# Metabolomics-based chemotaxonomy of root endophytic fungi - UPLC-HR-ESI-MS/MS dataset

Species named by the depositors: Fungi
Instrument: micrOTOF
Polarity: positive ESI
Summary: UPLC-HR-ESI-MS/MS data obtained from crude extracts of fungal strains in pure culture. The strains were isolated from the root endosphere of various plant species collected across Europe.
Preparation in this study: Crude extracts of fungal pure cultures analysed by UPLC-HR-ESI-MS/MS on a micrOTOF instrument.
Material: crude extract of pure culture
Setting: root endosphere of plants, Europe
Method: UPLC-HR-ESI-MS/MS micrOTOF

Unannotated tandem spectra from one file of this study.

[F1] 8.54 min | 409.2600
strong (>30%): 224.1606 159.1257 147.1040 135.0817 131.0961 97.0705 97.0643 97.0580 95.0909 95.0847

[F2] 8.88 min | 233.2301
strong (>30%): 171.0789 158.0939
medium (5-30%): 144.1609

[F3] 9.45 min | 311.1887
strong (>30%): 107.0642 107.0576 107.0510 107.0445
medium (5-30%): 121.0923 107.0773 107.0707
